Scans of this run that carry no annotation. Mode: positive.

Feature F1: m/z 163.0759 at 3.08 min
163.0730 [999] 105.0353 [247]

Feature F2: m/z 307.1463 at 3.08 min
305.1222 [999] 161.0951 [544] 288.0107 [382] 291.1679 [382] 210.9634 [338] 93.0729 [323] 247.1567 [301] 166.1199 [294] 175.1090 [279] 213.1122 [272] 283.0240 [220] 289.1258 [206] 174.0781 [132]

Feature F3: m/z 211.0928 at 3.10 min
211.0921 [999] 149.0588 [187] 105.0323 [80] 193.1537 [42] 152.9295 [31] 109.1065 [29] 137.1041 [28] 150.0633 [27] 193.0929 [27] 104.0561 [25] 195.1342 [25] 194.1532 [23] 133.1034 [19] 167.1058 [19] 169.0208 [16] 105.0104 [15] 209.0782 [14] 175.1314 [11]

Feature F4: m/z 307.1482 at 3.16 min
307.1496 [999] 177.0693 [96] 127.0421 [95] 215.1228 [95] 217.1524 [95] 305.1664 [87] 111.1086 [85] 153.0888 [72] 169.0592 [67] 252.1651 [67] 210.0120 [62] 305.2446 [62] 289.0858 [54] 153.0560 [53] 245.0327 [43] 228.1559 [34] 173.0854 [16]

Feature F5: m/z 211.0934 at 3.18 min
149.0595 [999] 211.0936 [507] 105.0300 [339] 150.0603 [242] 148.9876 [161] 98.9777 [139] 195.0504 [92] 182.9974 [84] 125.0581 [79]

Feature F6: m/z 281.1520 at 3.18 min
265.1456 [999] 105.0381 [606] 245.1172 [606] 265.2577 [538] 200.1027 [529] 205.0822 [529] 245.1499 [529] 162.1073 [521] 97.1056 [512] 188.1113 [486] 115.0713 [478] 121.0720 [478] 137.0921 [461] 179.0756 [452] 258.0751 [444] 161.0498 [435] 279.1506 [418] 189.1581 [410]

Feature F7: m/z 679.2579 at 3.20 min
365.1339 [999] 337.0986 [404] 365.0846 [213] 366.1334 [207] 338.1110 [111] 366.0953 [109] 419.1227 [71] 367.2158 [62] 337.0216 [57] 363.1519 [53] 351.1814 [49] 365.2060 [46] 414.2418 [45] 435.2057 [44] 181.0542 [43] 338.0752 [43] 205.0531 [41] 364.1733 [40]

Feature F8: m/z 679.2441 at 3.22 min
365.1330 [999] 337.1031 [771] 366.1332 [286] 365.0783 [82] 365.0434 [78] 335.1809 [72] 367.1761 [65] 339.1739 [57] 338.1039 [51] 307.1410 [47] 337.1987 [44] 367.1181 [42] 407.2087 [42]

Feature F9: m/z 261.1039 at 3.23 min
183.1336 [999] 243.1573 [999] 184.0842 [795] 105.0325 [698] 225.1547 [559] 245.1304 [419] 243.1237 [397] 197.0091 [354] 228.1240 [226]

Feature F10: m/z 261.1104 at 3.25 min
183.1441 [999] 207.1051 [483] 251.1324 [461] 248.0579 [450] 228.1326 [428] 243.1555 [428] 227.1204 [417] 187.1183 [329] 243.1200 [318] 228.2572 [154]

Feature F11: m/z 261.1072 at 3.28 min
261.1050 [999] 259.1265 [275] 167.0653 [261] 197.0040 [257] 249.0358 [219] 244.0871 [126] 217.0920 [103]

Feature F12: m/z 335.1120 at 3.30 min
285.0590 [999] 267.0464 [843] 230.0623 [724] 160.9914 [705] 207.0384 [531] 151.0992 [456] 105.0314 [450] 333.3034 [418] 320.2023 [400] 125.0567 [393] 181.0442 [362] 207.0568 [362] 319.1651 [343] 147.0127 [312] 335.1151 [312] 207.1025 [306] 267.0185 [306] 151.0626 [293]

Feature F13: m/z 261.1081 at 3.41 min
261.1041 [999] 223.1616 [198] 85.0637 [162] 198.0833 [145] 99.0115 [141] 227.1537 [81] 207.1246 [74] 242.1916 [69] 245.2247 [62] 231.9958 [31]

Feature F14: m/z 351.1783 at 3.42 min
351.1772 [999] 235.0927 [583] 349.2003 [359] 275.0934 [193] 85.0616 [174] 333.1921 [171] 253.1441 [150] 254.9875 [147] 349.1453 [147] 113.1255 [140] 293.1325 [133] 335.1874 [133] 137.0914 [126] 335.1389 [124] 151.0788 [117] 181.0633 [117] 349.1143 [117] 225.0802 [112]

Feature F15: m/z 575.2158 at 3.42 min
365.1330 [999] 337.0977 [405] 366.1414 [392] 261.1106 [250] 335.1899 [135] 233.0759 [112] 499.1385 [105] 363.1519 [92] 119.0869 [87] 275.1482 [87] 192.0624 [79] 339.2144 [79] 349.1484 [79] 331.0704 [77] 338.0983 [77] 339.0800 [76] 161.0929 [74] 347.1916 [74]

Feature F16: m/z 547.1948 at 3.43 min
337.1016 [999] 338.1032 [171] 233.0834 [111] 337.0244 [88] 339.1078 [51] 233.0206 [49]

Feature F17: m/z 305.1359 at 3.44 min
305.1321 [999] 234.1561 [295] 227.1306 [245] 187.1674 [241] 156.0806 [234] 269.1556 [234] 292.0757 [226] 229.1256 [214] 169.0546 [203] 269.2207 [199] 231.0895 [195] 303.1321 [191] 207.0675 [188] 255.0835 [188] 179.0675 [184] 239.0614 [176] 97.0642 [172] 282.0071 [172]

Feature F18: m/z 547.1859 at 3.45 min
337.1017 [999] 338.1065 [150] 233.0748 [106] 181.0525 [73] 161.0870 [53] 337.0143 [53] 181.0282 [51] 529.2653 [49] 211.0512 [41]

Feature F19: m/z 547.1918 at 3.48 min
337.1031 [999] 338.1042 [217] 233.0792 [166] 335.1884 [71]

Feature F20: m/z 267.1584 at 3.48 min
163.1118 [999] 265.2529 [767] 127.0799 [686] 265.1419 [686] 210.0772 [676] 196.9887 [635] 187.1248 [595] 160.0894 [545] 207.0989 [494] 140.0785 [404] 208.1005 [404] 207.1375 [323] 166.0892 [131]

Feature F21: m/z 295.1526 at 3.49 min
215.1449 [999] 97.0693 [932] 278.0801 [865] 279.2501 [852] 93.0649 [826] 184.1004 [799] 219.0969 [799] 252.1685 [799] 151.1088 [759] 293.1533 [746] 121.0556 [693] 220.0958 [653] 279.1230 [626] 261.1896 [612] 217.0943 [559] 293.1093 [533] 259.1671 [519] 210.1146 [479]

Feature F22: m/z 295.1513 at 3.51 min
295.1492 [999] 199.1444 [172] 279.1821 [156] 165.0882 [151] 109.0588 [142] 139.0694 [137] 201.1262 [130] 175.1028 [125] 293.0894 [125] 267.0736 [116] 213.0048 [112] 279.1581 [107] 279.2274 [105] 277.1628 [102] 211.1344 [91] 231.2137 [91] 144.0873 [86] 179.1138 [86]

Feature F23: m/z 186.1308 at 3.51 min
139.1141 [999] 121.1046 [346] 163.1141 [344] 93.0693 [325] 111.1165 [302] 107.0838 [207] 157.1132 [184] 181.9465 [148] 149.0837 [146] 84.9588 [144] 93.0422 [141] 97.1073 [135] 122.1006 [118] 95.0854 [114] 167.1091 [114] 149.0613 [112] 139.0916 [108] 83.0494 [103]

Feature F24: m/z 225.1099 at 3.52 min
225.1087 [999] 99.9599 [148] 165.1227 [143] 207.0971 [137] 109.0319 [132] 189.0460 [117] 191.1408 [117] 133.1012 [106] 195.1357 [106] 123.0783 [101] 175.0033 [99] 145.0084 [90] 179.1011 [90] 207.1354 [84] 171.0791 [82] 88.9220 [77] 189.0763 [71]

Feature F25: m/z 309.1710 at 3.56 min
309.1671 [999] 167.0975 [105] 183.1015 [102] 187.0947 [99] 96.0520 [89] 165.0253 [88] 163.0887 [85] 175.1373 [85] 159.0284 [83] 164.1159 [83] 291.1029 [83] 79.0556 [81] 292.1750 [81] 224.1560 [80] 276.8681 [74] 199.0917 [70] 153.0133 [67] 109.0432 [61]

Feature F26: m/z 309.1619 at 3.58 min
237.1882 [999] 211.1552 [916] 292.1337 [856] 155.0982 [809] 291.1428 [797] 169.0835 [785] 171.9719 [737] 209.1312 [737] 221.0498 [737] 123.1151 [726] 169.1044 [726] 223.1340 [726] 291.1836 [726] 231.1241 [690] 167.0679 [666] 217.0754 [642] 187.0766 [631] 289.1115 [631]

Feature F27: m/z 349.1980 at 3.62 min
349.2024 [999] 313.1535 [106] 125.1020 [103] 99.0371 [102] 233.0764 [95] 119.0888 [93] 347.1281 [93] 314.1705 [91] 107.0755 [80] 277.1974 [80] 311.2365 [80] 189.1175 [77] 207.1381 [77] 181.0493 [74] 183.0899 [74] 305.0628 [71] 134.1068 [67] 278.1012 [67]

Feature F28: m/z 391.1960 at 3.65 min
373.1830 [999] 217.1102 [534] 245.1452 [436] 375.1906 [372] 253.1013 [360] 273.1937 [360] 107.0782 [349] 85.0209 [337] 158.0871 [331] 221.0697 [331] 228.1265 [319] 257.1308 [314] 94.9824 [302] 105.0132 [302] 176.1167 [302] 189.1178 [296] 243.1107 [296] 341.0941 [296]

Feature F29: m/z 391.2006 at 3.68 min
389.2508 [999] 355.2209 [623] 245.1383 [591] 375.2388 [534] 177.0888 [377] 389.1843 [366] 235.1470 [350] 203.0943 [340] 247.0975 [340] 207.0731 [330] 193.1149 [324] 127.0801 [319] 163.1037 [319] 259.0323 [309] 371.1250 [309] 149.0176 [298] 125.0939 [288] 389.1713 [277]

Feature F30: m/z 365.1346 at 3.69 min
365.1335 [999] 363.2051 [71] 363.1602 [67] 131.0889 [36] 249.1095 [35] 163.1114 [32] 192.1546 [30] 265.1300 [30] 113.0931 [29] 192.0827 [28] 273.1212 [28] 275.1299 [27] 339.2045 [27] 349.1424 [26] 363.0095 [26] 317.8714 [26] 225.0531 [25] 254.0285 [25]

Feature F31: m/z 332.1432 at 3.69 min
149.0583 [999] 105.0342 [196] 150.0639 [117] 279.1960 [101] 183.1124 [72] 235.0559 [70] 189.0917 [69] 267.1523 [66] 149.0144 [64] 151.0986 [63] 187.1179 [61] 269.2126 [58] 315.1582 [57] 211.1734 [50] 295.1957 [50] 330.0926 [50] 177.0891 [48] 214.1189 [48]

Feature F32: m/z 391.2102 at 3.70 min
389.2574 [999] 245.1367 [494] 373.1862 [486] 389.1983 [356] 389.1703 [264] 181.0793 [256] 207.1113 [256] 183.0109 [237] 217.1073 [233] 209.1221 [218] 359.1484 [210] 371.1331 [210] 217.0037 [207] 228.1286 [207] 310.1600 [203] 257.1184 [195] 246.1631 [191] 389.0936 [188]

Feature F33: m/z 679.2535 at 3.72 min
365.1310 [999] 337.1038 [333] 366.1377 [272] 338.1019 [128] 133.0814 [40]

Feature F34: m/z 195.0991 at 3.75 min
127.9741 [999] 163.0428 [524] 177.0512 [474]

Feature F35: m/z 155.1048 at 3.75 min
155.1024 [999] 95.0826 [517] 137.0983 [438] 119.0877 [210] 85.0353 [206] 98.0608 [149] 93.0650 [143] 123.0365 [139] 110.1059 [127] 109.0989 [112] 99.0840 [110] 112.0749 [102] 118.9990 [98] 127.1138 [81]

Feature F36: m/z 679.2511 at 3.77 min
365.1348 [999] 337.1006 [532] 366.1333 [212] 335.1820 [82] 338.1002 [67] 363.1784 [63] 338.1146 [62]

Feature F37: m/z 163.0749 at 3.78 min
163.0748 [999] 105.0288 [249]

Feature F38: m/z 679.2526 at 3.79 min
365.1315 [999] 337.1060 [504] 366.1396 [193] 338.0972 [78] 338.0747 [54] 365.0096 [46]

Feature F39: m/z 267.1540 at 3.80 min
99.0410 [999] 107.0755 [999] 250.1575 [902] 251.1505 [791] 91.0512 [693] 177.1650 [666] 167.1119 [583] 232.1290 [541] 97.0613 [500] 125.0948 [472] 138.9864 [472] 249.0712 [472] 156.1094 [444] 173.9901 [264] 161.1407 [250] 265.2350 [166]

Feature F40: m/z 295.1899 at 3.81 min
209.1197 [999] 201.1593 [396] 279.1884 [304] 153.0866 [265] 277.1494 [261] 135.1209 [250] 257.0992 [215] 203.1069 [211] 235.1696 [211] 195.0175 [204] 235.1270 [204] 217.1231 [188] 167.0955 [184] 233.1429 [173] 173.1319 [169] 277.0649 [169] 143.0987 [165] 279.1126 [158]

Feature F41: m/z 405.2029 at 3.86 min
387.2016 [999] 213.1127 [651] 227.1315 [431] 163.0744 [424] 213.0902 [336] 245.1319 [290] 369.1874 [272] 169.0687 [220] 231.1141 [214] 214.1138 [204] 387.1656 [197] 165.0767 [192] 231.1273 [184] 228.1230 [182] 176.0828 [177] 217.1097 [169] 226.1644 [169] 275.0508 [161]

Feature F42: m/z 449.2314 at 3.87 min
447.2061 [999] 109.1000 [586] 251.1686 [580] 267.1849 [486] 223.0940 [473] 275.1596 [466] 249.0828 [433] 197.0964 [413] 143.0803 [386] 241.1409 [386] 403.1589 [380] 430.2455 [380] 413.2445 [360] 229.0477 [346] 262.1338 [346] 165.0595 [327] 231.0150 [327] 414.2016 [327]

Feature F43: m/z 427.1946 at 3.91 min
427.1914 [999] 425.2185 [379] 245.1440 [191] 409.2473 [175] 181.1118 [148] 361.2159 [144] 227.1329 [140] 123.0258 [134] 200.0282 [134] 253.1097 [134] 326.0282 [114] 133.1072 [112] 165.0938 [112] 274.0627 [112] 229.1820 [98] 254.1124 [96] 223.1499 [92] 107.0833 [90]

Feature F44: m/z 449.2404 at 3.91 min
227.1252 [999] 447.2214 [493] 432.2234 [445] 447.1984 [436] 239.1228 [353] 233.0843 [305] 253.0370 [292] 430.2168 [292] 207.1115 [288] 413.1796 [284] 121.0968 [257] 141.0942 [257] 415.2236 [257] 137.0965 [253] 413.2095 [249] 414.2075 [240] 234.9759 [235] 177.0904 [231]

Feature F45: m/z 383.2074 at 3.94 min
381.1932 [999] 177.1037 [349] 145.0878 [278] 223.1352 [259] 162.1054 [248] 351.1865 [240] 233.0428 [233] 139.0416 [225] 128.1089 [207] 151.1137 [195] 335.1619 [195] 350.1837 [195] 364.1583 [180] 320.1681 [176] 209.0570 [169] 229.1546 [165] 253.0775 [165] 311.1719 [165]

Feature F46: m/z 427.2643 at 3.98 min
427.2635 [999] 253.0858 [153] 124.0496 [124] 321.1949 [122] 113.0575 [120] 255.1215 [116] 289.0250 [105] 149.0661 [103] 212.1066 [103] 95.0478 [101] 289.1845 [101] 389.1956 [99] 225.1501 [97] 371.2626 [95] 267.1546 [93] 138.0952 [91] 154.0810 [89] 163.1101 [89]

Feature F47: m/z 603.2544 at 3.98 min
365.1371 [999] 337.1026 [207] 335.1880 [167] 367.1421 [164] 366.1364 [162] 443.1907 [160] 338.1113 [156] 261.1048 [150] 269.1021 [130] 168.0664 [120] 293.1741 [118] 270.1849 [116] 263.1684 [114] 305.0775 [112] 289.0512 [106] 541.1312 [106] 280.1403 [104] 459.1874 [104]

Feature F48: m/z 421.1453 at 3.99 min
421.1456 [999] 419.2436 [134] 257.0646 [63] 270.0927 [61] 377.2039 [60] 261.1114 [58] 231.1727 [58] 183.0957 [57] 227.1401 [56] 155.0958 [55] 231.0787 [53] 309.1633 [44] 246.1991 [44] 269.1714 [44] 403.2484 [43] 180.9706 [42] 233.0727 [42] 315.0875 [42]

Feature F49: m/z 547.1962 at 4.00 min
337.1010 [999] 338.1096 [182] 233.0730 [126] 337.0319 [92] 339.0988 [61] 233.0337 [58] 198.0256 [47] 337.1575 [46] 225.1270 [43] 221.1536 [42] 270.9973 [41] 284.1782 [41]

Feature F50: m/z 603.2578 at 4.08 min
365.1351 [999] 366.1397 [243] 261.1088 [235] 367.1277 [91] 365.0598 [89] 137.0458 [68] 261.0505 [57] 316.1724 [51] 243.0929 [51] 315.0847 [50] 415.1773 [49] 367.2009 [44] 373.0954 [44] 363.1349 [43] 262.1219 [40]

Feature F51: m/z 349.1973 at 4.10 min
349.1949 [999] 347.6677 [168] 347.1949 [158] 141.1119 [110] 209.1264 [110] 269.1839 [110] 161.0989 [108] 257.1912 [108] 105.0369 [105] 239.1567 [105] 199.0651 [103] 173.1235 [102] 192.1188 [97] 271.1819 [92] 149.0544 [91] 186.0933 [89] 177.0883 [87] 251.1213 [81]

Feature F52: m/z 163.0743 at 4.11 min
163.0733 [999] 105.0350 [368] 106.0376 [60]

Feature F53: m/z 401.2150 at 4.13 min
401.2155 [999] 163.0789 [310] 227.1171 [162] 295.0942 [145] 97.0993 [138] 363.2145 [130] 381.2094 [125] 228.1302 [119] 163.0536 [117] 239.1310 [117] 150.0411 [108] 399.2133 [102] 165.0871 [98] 109.0659 [95] 385.2203 [93] 125.0972 [92] 257.1459 [90] 221.0593 [86]

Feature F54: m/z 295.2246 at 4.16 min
277.2140 [999] 295.2232 [720] 189.1124 [328] 179.1403 [175] 277.1733 [172] 278.2218 [162] 278.2076 [131] 259.2070 [111] 165.1263 [100] 193.1578 [66] 241.1941 [60] 249.2019 [58] 149.1264 [57] 147.1155 [56] 163.1093 [55] 125.0995 [53] 151.1033 [52] 105.0720 [49]

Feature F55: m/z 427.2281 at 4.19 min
427.2251 [999] 425.2263 [116] 425.1580 [79] 235.1232 [67] 249.0795 [59] 185.0782 [58] 367.1506 [58] 301.1397 [55] 338.1330 [55] 391.2270 [54] 194.1359 [50] 387.1626 [46] 165.0934 [43] 197.0070 [42] 203.1349 [42] 267.0726 [42] 325.1829 [42] 277.1004 [41]

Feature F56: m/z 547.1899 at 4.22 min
337.1020 [999] 338.1116 [181] 233.0721 [129] 113.0936 [70] 545.2430 [62] 349.1973 [48] 337.0031 [45] 275.0480 [44] 221.1110 [42] 545.3400 [40]

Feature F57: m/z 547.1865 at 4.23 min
337.1053 [999] 338.1015 [190] 233.0743 [180] 337.0494 [109] 189.1125 [89] 261.1142 [84] 339.1127 [72] 333.1587 [65] 530.3081 [53] 175.1386 [51] 531.2966 [48] 545.2686 [48] 176.8206 [45] 336.9859 [45] 183.0771 [42] 191.1429 [41] 324.1254 [40] 331.1913 [40]

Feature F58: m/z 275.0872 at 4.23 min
275.0848 [999] 141.0927 [446] 269.0777 [431] 181.0539 [353] 139.1099 [299] 95.0816 [250] 129.0160 [250] 237.1807 [211] 232.1374 [186] 195.1429 [59] 143.1067 [54]

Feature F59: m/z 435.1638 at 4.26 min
435.1619 [999] 433.2157 [95] 417.2430 [48] 225.1116 [48] 227.1290 [47] 101.0621 [39] 433.2664 [39] 183.0862 [34] 207.1234 [32] 401.2768 [31] 199.1110 [30] 258.1271 [30] 418.2708 [30] 201.0338 [30] 419.2591 [29] 280.1030 [27] 313.0842 [27] 375.0808 [27]

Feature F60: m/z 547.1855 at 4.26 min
337.0976 [999] 338.1099 [148] 233.0762 [129] 234.0731 [71] 337.0078 [71] 338.0598 [57] 118.0933 [55] 133.0911 [51] 529.2726 [50] 280.0432 [47] 335.1852 [43] 307.1348 [42] 309.2440 [42] 253.1715 [40]

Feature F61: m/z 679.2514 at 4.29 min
365.1322 [999] 337.1016 [617] 366.1386 [258] 338.1048 [124] 471.1909 [79] 365.2026 [64] 365.0267 [40]

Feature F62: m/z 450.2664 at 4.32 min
245.1463 [999] 415.2301 [767] 285.0729 [675] 389.1937 [655] 283.0928 [582] 241.0846 [529] 333.1502 [516] 109.1004 [503] 127.0691 [410] 177.1301 [403] 397.2110 [390] 263.1303 [384] 353.1286 [384] 166.0837 [377] 175.1178 [370] 209.1066 [370] 215.0868 [344] 145.1165 [337]

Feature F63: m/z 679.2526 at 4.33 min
365.1340 [999] 337.1049 [654] 366.1379 [247] 338.1006 [80] 365.0514 [59] 367.1638 [47] 365.2910 [43]

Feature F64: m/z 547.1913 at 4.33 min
337.1048 [999] 338.1046 [177] 233.0787 [114] 545.2776 [55] 337.0075 [52]

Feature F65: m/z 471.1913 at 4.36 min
261.1113 [999] 469.2295 [503] 263.0793 [432] 233.0830 [415] 455.2410 [411] 245.0701 [394] 283.0808 [394] 227.0666 [378] 301.0921 [369] 199.0821 [357] 153.0263 [344] 301.0692 [298] 173.0645 [290] 230.1563 [290] 227.0864 [281] 182.0612 [260] 191.1285 [260] 175.0715 [248]

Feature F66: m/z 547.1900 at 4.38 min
337.1040 [999] 338.1051 [149] 233.0798 [131] 339.1094 [93] 125.0963 [69] 545.2395 [59] 283.1794 [52] 323.7679 [41] 277.2243 [40]

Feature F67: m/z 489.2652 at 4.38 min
227.1295 [999] 471.2573 [539] 245.1327 [325] 301.1617 [318] 453.2396 [242] 451.2441 [223] 471.2108 [223] 472.2649 [216] 139.0671 [209] 487.2469 [205] 487.3223 [170] 427.2558 [158] 158.0940 [156] 454.2614 [156] 90.0496 [149] 186.1057 [149] 239.1467 [146] 247.0820 [146]

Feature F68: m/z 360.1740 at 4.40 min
163.0724 [999] 105.0346 [328] 163.0358 [217] 307.1689 [128] 244.1218 [116] 145.0975 [114] 343.0626 [112] 185.1223 [110] 286.1773 [107] 233.1948 [104] 343.1259 [104] 291.1072 [97] 223.1057 [95] 271.0881 [90] 323.2336 [90] 327.1679 [86] 341.1967 [81] 164.0640 [79]

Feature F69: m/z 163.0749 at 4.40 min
163.0733 [999] 105.0331 [161] 105.0131 [93]

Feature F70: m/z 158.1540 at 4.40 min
158.1538 [999] 139.1129 [50]

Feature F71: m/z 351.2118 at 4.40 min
351.2122 [999] 199.1183 [106] 277.1250 [100] 150.0655 [98] 127.0415 [82] 183.1204 [82] 205.0815 [74] 334.1012 [74] 221.1433 [73] 185.0273 [71] 249.1067 [70] 317.1749 [70] 349.1845 [70] 151.0759 [68] 295.2213 [68] 327.1795 [68] 225.1603 [62] 291.1418 [62]

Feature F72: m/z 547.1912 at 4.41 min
337.0995 [999] 338.1033 [310] 233.0768 [261] 339.1092 [169] 337.0576 [165] 335.1772 [80] 234.0749 [76] 260.0963 [73] 172.0938 [65] 97.0959 [60] 351.0920 [60] 259.0655 [59] 337.1888 [57] 355.1927 [53] 306.0997 [52] 314.1898 [52] 118.0826 [49] 544.3016 [49]

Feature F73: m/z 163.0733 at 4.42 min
163.0731 [999] 105.0188 [239] 105.0324 [180] 106.0390 [130] 113.9613 [85] 131.0505 [76] 107.0776 [60]

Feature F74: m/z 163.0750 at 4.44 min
163.0715 [999] 105.0329 [530] 98.1018 [66]

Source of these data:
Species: Homo sapiens
Instrument: maXis
Preparation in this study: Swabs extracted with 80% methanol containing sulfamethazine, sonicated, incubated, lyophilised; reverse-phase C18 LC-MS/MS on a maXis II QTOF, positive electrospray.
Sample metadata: extract: 80% methanol; clinical group: deceased; material: skin swab; method: reverse phase C18, positive ESI, maXis II; treatment: decomposition of donor body outdoors
Study: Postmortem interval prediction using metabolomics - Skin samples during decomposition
